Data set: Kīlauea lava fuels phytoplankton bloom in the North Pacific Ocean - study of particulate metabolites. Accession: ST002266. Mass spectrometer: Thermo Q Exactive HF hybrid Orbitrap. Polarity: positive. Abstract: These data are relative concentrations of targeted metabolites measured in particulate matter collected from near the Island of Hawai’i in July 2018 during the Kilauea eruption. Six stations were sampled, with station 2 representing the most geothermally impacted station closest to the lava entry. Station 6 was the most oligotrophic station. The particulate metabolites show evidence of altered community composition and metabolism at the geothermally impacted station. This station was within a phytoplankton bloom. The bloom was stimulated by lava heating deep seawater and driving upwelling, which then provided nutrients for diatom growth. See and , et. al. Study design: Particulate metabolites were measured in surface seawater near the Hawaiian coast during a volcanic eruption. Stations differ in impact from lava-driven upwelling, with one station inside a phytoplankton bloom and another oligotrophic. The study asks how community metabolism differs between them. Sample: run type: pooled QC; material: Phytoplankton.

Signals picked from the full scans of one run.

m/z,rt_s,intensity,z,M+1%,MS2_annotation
94.0456,442,2.1e6,-,-,
188.0618,446,2.8e6,2,16,
199.0294,449,7.0e5,-,-,
171.0345,451,6.9e5,-,-,
246.2428,458,2.6e6,-,-,C14H32NO2+
145.0352,458,2.3e6,-,-,
110.5221,470,9.0e5,-,-,
110.0203,475,3.7e7,-,-,
154.9902,475,2.3e7,1,4,
182.9852,475,5.2e6,1,5,
196.0168,475,3.5e6,1,6,
213.9829,475,3.4e6,1,5,
111.0205,475,3.4e6,-,-,
172.9563,475,3.1e6,1,3,
113.9639,475,2.8e6,1,1,
110.5221,475,2.6e6,-,-,
98.5125,475,2.4e6,-,-,
109.0227,475,2.4e6,-,-,
152.9949,475,1.5e6,1,3,
131.5336,475,1.4e6,-,-,
112.0182,475,1.2e6,-,-,
109.5219,475,9.7e5,-,-,
139.9879,475,9.4e5,-,-,
130.5334,475,9.0e5,-,-,
196.0479,475,8.1e5,2,18,
138.9954,475,7.2e5,-,-,
255.1590,476,1.3e6,1,17,
226.1801,478,3.6e6,1,14,C13H24NO2+
244.1908,478,2.9e6,1,14,C13H26NO3+
110.5222,486,6.9e5,-,-,
182.1360,501,1.2e6,1,11,
110.5221,501,7.6e5,-,-,
110.5222,509,1.1e6,-,-,
110.5222,513,8.2e5,-,-,
311.1853,517,1.9e6,1,19,
110.5221,518,8.6e5,-,-,
110.5221,523,9.8e5,-,-,
110.5221,529,9.2e5,-,-,
274.2740,533,1.1e6,1,17,
314.1850,539,1.5e6,-,-,
135.0966,539,7.9e5,1,15,
192.0957,539,7.4e5,-,-,
274.2739,544,6.6e7,1,18,
111.0394,544,5.5e6,-,-,
208.0394,544,3.6e6,1,8,
180.0444,544,2.8e6,1,8,
230.2479,546,2.6e6,1,15,
110.5222,546,1.0e6,-,-,
110.5221,548,9.6e5,-,-,
139.0179,549,1.1e7,-,-,
102.0342,550,2.4e7,-,-,
290.2689,555,1.3e6,1,16,C16H36NO3+
110.5221,557,6.9e5,-,-,
272.2584,562,9.2e5,1,17,C16H34NO2+
102.5359,563,2.2e6,-,-,
110.5221,564,7.3e5,-,-,
111.0206,567,1.8e6,-,-,
131.5336,567,9.7e5,-,-,
118.0654,568,6.8e6,1,9,
110.5222,568,1.3e6,-,-,
123.0405,568,1.2e6,-,-,
196.0479,568,8.7e5,2,19,
156.9906,568,7.8e5,-,-,
208.5751,568,8.3e5,2,18,
100.0761,568,7.5e5,-,-,
432.2383,576,9.2e5,1,27,
415.2116,576,1.4e6,1,27,
173.0302,585,1.3e6,-,-,
110.5222,601,8.5e5,-,-,
149.0234,605,9.4e5,1,10,C8H5O3+
302.3054,609,2.1e6,1,20,
110.5221,614,7.8e5,-,-,
277.1799,615,1.1e6,1,20,
110.5221,616,7.8e5,-,-,
110.5221,622,7.6e5,-,-,
156.9841,628,7.5e5,-,-,
110.5222,632,7.7e5,-,-,
110.5222,638,8.6e5,-,-,
122.5473,639,1.5e7,-,-,
123.0489,641,1.8e6,-,-,
110.5222,654,7.5e5,-,-,
313.1435,658,2.5e6,1,21,C19H20O4 [M+H]+
149.0234,658,1.5e6,1,9,C8H5O3+
110.5222,665,7.7e5,-,-,
110.5222,670,8.2e5,-,-,
110.5221,673,7.8e5,-,-,
110.5221,687,7.4e5,-,-,
110.5221,689,7.1e5,-,-,
110.5222,695,8.1e5,-,-,
200.0076,702,7.8e5,-,-,
270.2792,703,1.3e6,1,19,C17H36NO+
196.0169,705,8.6e6,1,5,
130.5334,705,2.1e6,-,-,
224.0117,705,1.5e6,-,-,
223.9884,705,1.0e6,-,-,
110.0203,705,8.3e7,1,0,
154.9902,705,7.4e7,1,4,
182.9852,705,1.4e7,1,5,
213.9830,705,1.3e7,1,5,
172.9564,705,1.1e7,1,3,
